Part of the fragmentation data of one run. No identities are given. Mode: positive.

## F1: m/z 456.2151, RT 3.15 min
          MZ    intensity
    294.1612         1000
    295.1616          149
    212.1071          123
    184.1122           82
    456.2144           59

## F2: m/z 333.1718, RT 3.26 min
          MZ    intensity
    330.6611         1000
    331.1620          627
    189.0447          408
    163.0310          368
    207.0536          351

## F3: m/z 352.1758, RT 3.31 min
          MZ    intensity
    352.1760         1000
    330.1636          258
    207.0555          106
    233.0684           98
    251.0814           96
    307.1079           81
    308.1495           76
    263.0796           65
    277.0961           62
    189.0451           58
    163.0283           51
    286.1350           51
    189.0814           50
    330.6646           46
    264.1223           46
    277.1311           44
    255.1207           40
    181.0387           37
    233.1028           37
    242.1113           37
    289.0990           33
    167.0661           32
    219.0546           31
    145.0168           30
    198.0831           29
    183.0774           27
    220.0990           26
    237.0663           23

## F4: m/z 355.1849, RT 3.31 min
          MZ    intensity
    352.6772         1000
    353.1785          390
    330.6628          277
    355.1829          247
    145.0192          210
    189.0457          194
    352.1720          153
    207.0529          152
    263.0826          147
    331.1673          143
    307.1065          130
    163.0280          127
    251.0805          115
    286.1390          115
    237.0679           81
    277.0950           81
    233.0709           77
    255.1183           76
    330.1634           74
    126.0430           70
    167.0669           70
    309.1517           67
    189.0812           65
    190.0859           64
    353.6830           62
    208.0662           59

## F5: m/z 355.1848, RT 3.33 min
          MZ    intensity
    352.6784         1000
    353.1790          286
    330.6631          241
    189.0468          204
    331.1658          173
    207.0452          161

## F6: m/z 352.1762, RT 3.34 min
          MZ    intensity
    352.1768         1000
    330.1637          245
    207.0561          155
    307.1106          132
    233.0720          128
    167.0660          112
    263.0825          111
    277.0966          111
    251.0802          104
    189.0421           99
    308.1469           94
    163.0294           90
    264.1220           83
    181.0421           58
    234.0761           53
    189.0772           45
    219.0602           44
    218.1037           43
    233.1065           43

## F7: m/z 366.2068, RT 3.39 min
          MZ    intensity
    349.1811         1000
    361.1819          580
    305.1594          570
     89.0597          555
    133.0861          420
    317.1598          290
    273.1264          167
    331.1748          167
    350.1832          158
    173.0761          154

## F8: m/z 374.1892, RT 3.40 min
          MZ    intensity
    374.1884         1000
    352.1762          265
    251.0819           92
    352.6800           90
    233.0693           84
    277.0996           83
    207.0535           81
    330.1629           80
    263.0818           72
    163.0297           71
    264.1205           61
    211.0906           58
    351.1351           55
    255.1184           54
    308.1515           52
    189.0445           48
    349.1865           45
    161.0679           44
    299.1427           44
    167.0634           44
    145.0161           42
    307.1113           42
    189.0791           39
    361.1830           38
    277.1335           34
    286.1339           33
    183.0815           32
    289.0980           31

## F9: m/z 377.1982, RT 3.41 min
          MZ    intensity
    374.6924         1000
    377.1973          753
    374.1883          440
    321.9921          259
     89.0607          190
    263.0814          188
    277.0964          179
    375.1930          179
    317.1561          170
    189.0771          167
    207.0530          167
    189.0460          163
    163.0298          141

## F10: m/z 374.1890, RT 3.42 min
          MZ    intensity
    374.1899         1000
    352.1760          318
    277.0991          149
    251.0808          144
    233.0754          139
    207.0579          137
    352.6754          125
    307.1124           89
    330.1589           85
    189.0437           84
    263.0814           83
    351.1342           78
    353.1866           61
    242.1127           61
    317.1579           60

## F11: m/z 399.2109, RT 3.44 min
          MZ    intensity
    399.2122         1000
    396.7053          897
    396.2015          505
    397.2062          261
    374.6920          184
    374.1903          159
    349.1844          157
    361.1841          131
    207.0552          123
    251.0807          122
    393.2112          106
    189.0459           98
    277.0971           83
    263.0804           74
    375.1958           72
    163.0285           69
    305.1587           69
    397.7047           68
    233.0699           67
    317.1595           66
    145.0187           66
    261.1311           58
    352.6772           54
     89.0602           53
    307.1056           52
    352.1746           48
    167.0661           42
    351.1354           41

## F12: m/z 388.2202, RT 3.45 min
          MZ    intensity
    349.1852         1000
    305.1588          858
    361.1849          788
    317.1587          716
     89.0610          702
    133.0878          668
    261.1282          423
    177.1126          274
    101.0614          258
    350.1889          225
    217.1046          214
    145.0865          211
    331.1737          168
    273.1308          140
    362.1886          138
    347.1707          109
    375.1942          100
    173.0788          100
    219.0823           82
    318.1617           82
    303.1380           72
    221.1379           71
    291.1330           68
    287.1409           67

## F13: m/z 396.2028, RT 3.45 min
          MZ    intensity
    396.2017         1000
    374.1890          201
    207.0562           73
    251.0812           73
    277.0962           67
    233.0698           65
    374.6893           61
    393.2128           59
    352.1754           58
    349.1842           53
    189.0449           51
    361.1856           51
    307.1058           43
    330.1636           43
    263.0826           37
    145.0191           35
    317.1595           34
    277.1335           34
    305.1576           34
    163.0290           33
    351.1337           31
    211.0910           30
    261.1315           29
    264.1251           28
    289.0959           24
    133.0876           23
    189.0771           23
     89.0618           23

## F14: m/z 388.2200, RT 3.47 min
          MZ    intensity
     89.0616         1000
    349.1860          943
    361.1835          821
    217.1044          753
    305.1549          726
    133.0840          723
    261.1300          378
    375.1949          357
    145.0879          283
    317.1589          250

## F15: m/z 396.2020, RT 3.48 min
          MZ    intensity
    396.2027         1000
    374.1899          315
    374.6932          106
    393.2097           92
    207.0509           92
    349.1864           87
    277.0959           79
    189.0431           71
    361.1842           67
    251.0835           62
    352.1694           62
    233.0725           61
    263.0775           56
    299.1442           50
    305.1608           49
    330.1596           47
    255.1215           44
    377.1490           41
    308.1509           40
    321.1624           37
    321.1212           36
    286.1324           35
    307.1045           35
    317.1611           35
    161.0641           35
    277.1288           34
    237.0642           33
    163.0292           28

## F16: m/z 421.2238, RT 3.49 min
          MZ    intensity
    421.2238         1000
    418.2143          655
    418.7173          548
    419.2192          174
    396.2027          140
    396.7058           96
    349.1838           89
    251.0812           75
    393.2127           75
    207.0545           70
    361.1821           69
    233.0701           64
    405.2073           54
    277.0970           53
    419.7169           53
    305.1576           51
    374.1888           47
    317.1584           40
    307.1060           35
    163.0290           34
     89.0621           33
    189.0780           33
    145.0180           32
    133.0875           31
    189.0436           29
    263.0806           29
    261.1312           29

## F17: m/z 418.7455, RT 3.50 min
          MZ    intensity
    396.2027         1000
    393.2097          580
    396.7028          526
    349.1845          476
    233.0710          435
    405.2101          357
    207.0554          354
    251.0800          334
    305.1581          327
    133.0864          309
    307.1068          278
    361.1824          269
    277.0968          251
    261.1320          250
     89.0618          242
    321.1584          208
    308.1503          206
    189.0418          203
    374.1894          198
    263.0790          187
    317.1584          183
    163.0280          165
    397.2052          157
    177.1121          149
    289.0989          144
    351.1347          140
    330.1620          118
    181.0374          118

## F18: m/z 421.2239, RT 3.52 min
          MZ    intensity
    421.2239         1000
    418.2149          584
    418.7175          466
    419.2197          177
    396.2030          130
    233.0688          105
    393.2097          104
    277.0975           97
    396.7052           88
    349.1842           84
    405.2119           82
    207.0555           72
    251.0813           61
    361.1840           61
    305.1585           53
    189.0423           52
    145.0173           52
    133.0869           51
    163.0283           48
    263.0818           43
    374.1884           40
    419.7195           39
     89.0612           39
    299.1446           39
    307.1051           32
    321.1238           31
    277.1295           30
    233.1064           29

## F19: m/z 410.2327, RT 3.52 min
          MZ    intensity
    393.2094         1000
    405.2108          866
    349.1859          655
     89.0610          601
    305.1567          565
    361.1823          467
    133.0861          366
    317.1560          320
    406.2144          232
    177.1117          199
    261.1323          194
    145.0853          159
    101.0616          146
    375.1984          146
    217.1055          142
    350.1846          126
    331.1725          124
    394.2102          112
    306.1628          106
    173.0804           85
    287.1474           85
    189.1136           81
    362.1849           67
    144.0754           57
    134.0910           54
    221.1390           54

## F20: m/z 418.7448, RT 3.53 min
          MZ    intensity
    396.2002         1000
    405.2121          837
    396.7039          751
    393.2102          708
    207.0547          670
    349.1832          645
    233.0713          550
    263.0814          538
    133.0862          534
    251.0793          497
    361.1835          462
    277.0978          442
    299.1431          403
    305.1590          399
    374.1916          323
    351.1336          300
    189.0447          293
    333.1268          277
    395.1596          261
    406.2202          261
    233.1056          252
    317.1584          251
    145.0194          238
    321.1578          238
    217.1042          231
    321.1227          215
    289.0977          208
    163.0243          207

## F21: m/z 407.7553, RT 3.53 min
          MZ    intensity
    393.2115         1000
    305.1567          511
    405.2094          511
     89.0613          471
    349.1826          427
    317.1588          395
    133.0887          388
    361.1834          384
    177.1138          292
    261.1317          252
     87.0448          224
    145.0862          223
    217.1094          190
    331.1681          139

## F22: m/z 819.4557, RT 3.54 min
          MZ    intensity
    819.4561         1000
    133.0877           18
    177.1147           10

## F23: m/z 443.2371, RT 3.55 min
          MZ    intensity
    443.2369         1000
    440.2292          496
    440.7303          353
    441.2313          123
    418.2140           86
    349.1828           67
    393.2121           67
    405.2115           60
    418.7167           51
    305.1586           50
    437.2394           44
    251.0812           39
    207.0541           38
    277.0979           36
     89.0620           31
    361.1846           30
    233.0693           28
    441.7310           28
    419.2223           25
    189.0462           24
    133.0865           24
    261.1329           23
    321.1230           21

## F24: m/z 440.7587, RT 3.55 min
          MZ    intensity
    418.2152         1000
    393.2119          593
    405.2095          449
    418.7185          419
    349.1842          418
    437.2370          394
    305.1577          389
    277.0963          354
    251.0804          345
    133.0856          287
    233.0694          286
    361.1845          275
    419.2184          265
     89.0615          236
    207.0547          228
    396.2019          197
    317.1555          193
    261.1332          189
    365.1785          147
    163.0279          139
    330.1630          135
    263.0783          134
    308.1517          123
    321.1270          116
    189.0444          114
    217.1068          112
    333.1211          111
    307.1057          105

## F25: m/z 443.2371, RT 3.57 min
          MZ    intensity
    443.2372         1000
    440.2296          503
    440.7308          347
    441.2301          104
    418.2149          103
    437.2370           79
    393.2104           74
    349.1850           71
    418.7183           59
    233.0695           47
    405.2112           46
    277.0967           45
    305.1577           45
    207.0544           41
    251.0815           34
    133.0871           34
     89.0612           33
    361.1861           30
    317.1577           29
    441.7320           27
    396.2014           27
    163.0296           27
    189.0446           25
    261.1319           23
    419.2195           22
    394.2153           21

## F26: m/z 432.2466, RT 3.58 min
          MZ    intensity
    393.2101         1000
    349.1846          777
    133.0869          693
    361.1834          599
    405.2095          547
     89.0613          515
    305.1578          514
    177.1138          252
    261.1309          252
    317.1566          245
    145.0862          196
    217.1047          164
    306.1611          157
    350.1882          139
    394.2108          139
    173.0788          131
    419.2236          121
    406.2162          114
    331.1709          110
    362.1900          103
    375.2031           94
     87.0453           85
    101.0597           83
    287.1496           73
    273.1271           67
    303.1425           58

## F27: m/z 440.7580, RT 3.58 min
          MZ    intensity
    418.2146         1000
    393.2103          796
    349.1845          679
    418.7167          649
    405.2107          600
    437.2346          506
    133.0868          502
    305.1586          469
     89.0622          432
    419.2168          420
    277.0974          416
    361.1811          368
    207.0560          360
    233.0699          340
    251.0823          308
    189.0442          284
    321.1225          257
    277.1336          239
    350.1877          226
    263.0835          223
    396.2004          203
    177.1145          195
    163.0281          178
    438.2409          174
    317.1569          172
    233.1047          170
    352.1695          161
    396.7033          149

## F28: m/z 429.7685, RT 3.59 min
          MZ    intensity
    133.0857         1000
    393.2097          825
    349.1842          721
    405.2111          705
    305.1583          608
     89.0613          560
    361.1850          543
    261.1342          275
    177.1147          250
    394.2126          228
    406.2198          180
    145.0858          171
    350.1876          171
    317.1569          166
    101.0609          144
    331.1768          138
    426.7180          135
    173.0758          124
    217.1035          120
    375.2003          116

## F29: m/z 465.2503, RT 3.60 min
          MZ    intensity
    465.2497         1000
    462.2424          473
    462.7430          279
    463.2458          111
    440.2285           66
    349.1854           51
    393.2115           50
    437.2329           41
    440.7290           40
    405.2140           36
    449.2370           33
    463.7435           31
    305.1558           25
    390.1377           25
     89.0613           24
    361.1832           23
    251.0812           21
    193.0874           19

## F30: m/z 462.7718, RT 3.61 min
          MZ    intensity
    440.2279         1000
    393.2107          574
    437.2364          482
    133.0873          441
    449.2358          424
    349.1837          418
    305.1580          380
    440.7307          353
    405.2097          326
     89.0613          277
    207.0556          231
    361.1838          229
    418.2154          228
    277.0971          225
    251.0809          220
    233.0708          199
    394.2151          177
    261.1296          147
    321.1234          138
    441.2298          135
    438.2392          133
    189.0436          129
    321.1568          125
    263.0802          123
    317.1576          109
    101.0617          105

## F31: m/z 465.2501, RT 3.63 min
          MZ    intensity
    465.2501         1000
    462.2411          497
    462.7439          294
    463.2443          103
    393.2102           66
    437.2365           64
    440.2296           61
    349.1837           55
    405.2109           53
    251.0812           50
    449.2375           48
    305.1568           39
    361.1821           39
    440.7292           32
     89.0612           31
    277.0980           31
    233.0706           29
    463.7450           26
    133.0850           24
    207.0554           23

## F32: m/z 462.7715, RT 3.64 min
          MZ    intensity
    440.2271         1000
    437.2361          731
    393.2101          706
    449.2372          611
    133.0869          558
     89.0609          489
    405.2096          452
    361.1850          447
    440.7283          399
    277.0978          385
    305.1602          382
    349.1848          374
    233.0705          310
    261.1329          269
    251.0792          230
    321.1490          214
    365.1837          211
    177.1133          208
    207.0549          207
    418.2140          202
    330.1640          181
    438.2397          177
    317.1570          162
    450.2405          154
    255.1196          151
    144.0764          149
    394.2165          145
    181.1094          140

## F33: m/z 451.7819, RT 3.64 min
          MZ    intensity
    393.2093         1000
    449.2359          962
    437.2371          818
    349.1832          722
     89.0621          704
    133.0878          681
    405.2099          638
    361.1852          377
    305.1595          264
    177.1112          252
    261.1319          249
    145.0865          190
    317.1544          187
    217.1075          176
    448.7302          169
    406.2110          169
    134.0904          159
    101.0609          155
    450.2386          148
    419.2287          136
    331.1773          135
    102.0690          106
    287.1474           85
    375.2026           83
    394.2184           83

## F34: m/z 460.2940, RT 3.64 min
          MZ    intensity
    180.1018         1000
    440.2260          569
    393.2108          423
    437.2369          409
    449.2327          377
    405.2118          359
    349.1862          358
    133.0864          318
    305.1597          301
    440.7314          264
    251.0801          247
    277.0971          222
    177.1122          213
     89.0619          211
    290.1035          209
    418.2143          207
    361.1858          195
    207.0567          161
    233.0731          147
    286.1385          136
    409.1753          135
    365.1811          132
    317.1606          128
    217.1045          124
    263.0798          124
    277.1291          110
    351.1349          109
    421.1866          106

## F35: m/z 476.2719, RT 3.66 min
          MZ    intensity
    393.2095         1000
    437.2356          808
    349.1843          792
    133.0871          573
    449.2355          552
    405.2106          544
     89.0612          497
    305.1574          479
    361.1830          374
    307.1287          307
    177.1135          234
    261.1303          212
    350.1859          191
    438.2369          173
    394.2140          163
    145.0860          156
    217.1039          149
    450.2403          149
    290.0985          136
    406.2169          112
    375.2031          104
    193.0650           87
    362.1832           83
    173.0786           77

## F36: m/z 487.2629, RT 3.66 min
          MZ    intensity
    487.2630         1000
    484.2538          409
    484.7559          292
    485.2558          111
    393.2113           51
    462.2425           48
    349.1833           36
    437.2345           35
    449.2368           31
    405.2102           31
    481.2625           31
    485.7611           22
     89.0603           21
    305.1582           20
    463.2465           17
    277.0972           17
    462.7444           17
    361.1823           17
    233.0696           17

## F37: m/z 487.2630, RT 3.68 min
          MZ    intensity
    487.2631         1000
    484.2538          381
    484.7567          243
    485.2572          112
    393.2113           55
    449.2375           46
    462.2411           44
    437.2364           43
    133.0867           33
    349.1847           33
    481.2635           32
    462.7435           29
     89.0617           29
    405.2108           27
    463.2467           25
    485.7596           24
    251.0809           22
    305.1584           21
    361.1843           21
    277.0956           19
    233.0716           19
    207.0562           18
    261.1310           17

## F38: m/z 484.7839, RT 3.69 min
          MZ    intensity
    462.2369         1000
    393.2091          750
    349.1838          734
    437.2352          726
    133.0873          671
    449.2348          659
    481.2626          588
    405.2120          393
    251.0801          349
    207.0571          343
    305.1568          307
    462.7451          303
    233.0727          302
     89.0627          289
    361.1858          288
    440.2324          247
    277.0956          245
    463.2373          210
    438.2408          188
    217.1064          186
    450.2393          176
    321.1217          168
    177.1138          159
    394.2186          158
    387.1966          155
    144.0770          139
    352.1781          136

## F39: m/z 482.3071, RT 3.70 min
          MZ    intensity
    437.2362         1000
    133.0861          858
    462.2397          788
    349.1823          719
     89.0617          605
    393.2085          558
    449.2349          390
    305.1573          352
    462.7446          323
    361.1857          305
    177.1126          290
    251.0809          287
    277.0988          251
    405.2106          246
    440.2253          230
    352.1773          222
    343.1670          209
    233.0710          207
    261.1306          191
    321.1236          176
    409.2234          165
    207.0557          157
    299.1451          148
    374.1887          134
    375.2068          132
    110.0743          130
    438.2374          130
    189.0448          127

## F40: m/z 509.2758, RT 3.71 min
          MZ    intensity
    509.2763         1000
    506.2674          273
    506.7684          189
    507.2710           87
    437.2366           38
    484.2513           29
    393.2107           27
    493.2627           26
    349.1825           25
    481.2629           25
    449.2370           24
    305.1576           21
    507.7721           21
    133.0863           21
    405.2131           16
    484.7592           14
    261.1307           12
     89.0615           12

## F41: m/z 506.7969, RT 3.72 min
          MZ    intensity
    484.2545         1000
    481.2639          983
    437.2354          944
    393.2111          895
    133.0865          849
    349.1847          705
    493.2618          664
    449.2350          574
    484.7565          554
     89.0610          497
    305.1579          453
    277.0973          447
    405.2113          442
    177.1143          346
    361.1843          319
    233.0702          266
    261.1321          261
    494.2675          252
    207.0559          247
    482.2637          246
    251.0803          229
    217.1053          202
    321.1200          198
    438.2377          192
    307.1075          180
    394.2107          180
    485.2557          175

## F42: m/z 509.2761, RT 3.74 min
          MZ    intensity
    509.2762         1000
    506.2668          277
    506.7689          186
    507.2699           78
    437.2365           39
    481.2631           38
    393.2128           35
    484.2514           33
    349.1843           32
    507.7724           31
     89.0618           27
    493.2621           25
    133.0896           21
    449.2360           21
    251.0788           19
    484.7574           19
    405.2082           19
    233.0705           17
    305.1558           17
    438.2395           13
    277.0956           12

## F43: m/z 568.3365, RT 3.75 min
          MZ    intensity
    531.2905         1000
    133.0859          945
    531.7903          831
    565.2950          528
     89.0616          428
    532.2924          297
    177.1122          249
    565.8000          176
    145.0878          161
     87.0465          141
    566.3014          138
    101.0610          132
    360.1863           91
    111.0474           77
    199.0986           75
    528.7800           75
    134.0911           73
    102.0661           73
    547.2641           72
    283.1734           69

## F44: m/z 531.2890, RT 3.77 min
          MZ    intensity
    531.2888         1000
    528.2798          217
    528.7815          173
    529.2817           63
    437.2361           28
    481.2625           26
    393.2102           25
    493.2619           24
    525.2888           23
    349.1835           21
    529.7843           20
     89.0619           17
    449.2361           15
    361.1848           14
    506.7655           13
    506.2707           13
    133.0882           12
    438.2395           10
    405.2173           10
    305.1588           10

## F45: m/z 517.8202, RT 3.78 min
          MZ    intensity
    133.0872         1000
    481.2627          991
    437.2374          923
    393.2084          900
     89.0614          621
    449.2363          552
    493.2626          552
    177.1131          504
    305.1575          442
    405.2094          358
    349.1811          332
    482.2636          215
    145.0853          214
    361.1825          194
    261.1302          191
    419.2250          137
    166.0902          117
    494.2654          113
    217.1060          109
    394.2122          107
    131.0717          103
    463.2506          100
    437.1792           96
    144.0759           94
    438.2410           93
    507.2729           89
    317.1549           88
    175.0974           86

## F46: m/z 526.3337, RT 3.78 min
          MZ    intensity
    133.0860         1000
    437.2372          967
    481.2591          855
    393.2079          807
    506.2716          653
    493.2662          522
    506.7706          495
    349.1819          488
     89.0594          484
    449.2379          453
    277.0962          417
    405.2089          383
    251.0798          369
    321.1215          312
    305.1576          309
    261.1273          283
    177.1128          278
    361.1800          278
    101.0611          266
    144.0798          248
    145.0841          221
    394.2123          195
    317.1590          190
    453.2213          188
    255.1199          184
    507.2789          178
    263.0850          166
    482.2612          162

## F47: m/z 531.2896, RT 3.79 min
          MZ    intensity
    531.2888         1000
    528.2820          209
    528.7819          123
    133.0864          110
     89.0612           81
    529.2833           50
    177.1123           45
    437.2384           32
    481.2634           31
    506.7695           25
    393.2102           24
    525.2888           24
    449.2383           23
    506.2679           23
    145.0861           19
    349.1866           17
    493.2667           15
    305.1540           13
     87.0459           11
    529.7828           11
    134.0940           10
    405.2091           10
    102.0684            9
     90.0655            9
    251.0804            9
    438.2499            9
    361.1835            8
    277.0923            8

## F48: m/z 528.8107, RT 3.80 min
          MZ    intensity
    133.0872         1000
     89.0613          571
    177.1140          206
     87.0462          167
    145.0874          165
    506.2621          128
    101.0596          111
    525.2881           95
    493.2658           92
    393.2116           80
    481.2599           76
     80.0555           65
    102.0686           65
    437.2414           58
    506.7676           57
    134.0896           44
    494.2596           44
    155.0999           43
    349.1783           43
    131.0723           43

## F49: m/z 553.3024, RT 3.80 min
          MZ    intensity
    553.3019         1000
    550.2929          206
    550.7950          125
    551.2960           53
    437.2372           27
    525.2875           19
    481.2628           18
    393.2088           17
    133.0873           16
    537.2895           16
    528.2809           16
    349.1845           15
    551.7959           14
     89.0612           13
    493.2605           13
    449.2374           12
    405.2096            9
    528.7806            9
    305.1596            9

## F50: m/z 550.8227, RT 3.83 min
          MZ    intensity
    133.0876         1000
     89.0620          470
    177.1125          284
    525.2878          218
    481.2617          188
    437.2351          187
    393.2088          176
    349.1863          166
    528.2849          160
    493.2591          144
    145.0876          137
    537.2894          127
    528.7794          126
    449.2338          100
    277.0961           98
    538.3008           97
    305.1566           96
     87.0469           83
    261.1325           80
    405.2085           77
    526.2932           73
    124.0798           72
    207.0563           67
    210.1196           67
    134.0849           64

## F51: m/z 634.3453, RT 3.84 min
          MZ    intensity
    634.3449         1000
    631.3376          218
    133.0876          181
    631.8388          130
     89.0613           97
    630.8327           91
    632.3409           78
    177.1125           73
    437.2371           31
     87.0469           29
    393.2083           26
    481.2618           22
    632.8358           22
    155.0724           22
    305.1578           21
    131.0679           18
    137.0592           17
    175.0962           17
    331.1760           15
    243.1259           14
    287.1509           14
    101.0624           13
    261.1310           13
    630.3290           13
    609.3258           13
    525.2891           12
    134.0842           12
    283.1814           10

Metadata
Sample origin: Homo sapiens
Mass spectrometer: impact
Clinical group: ulcerative colitis
Material: feces
Treatment: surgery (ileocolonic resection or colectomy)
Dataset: SEED Grants - IBD Fecal
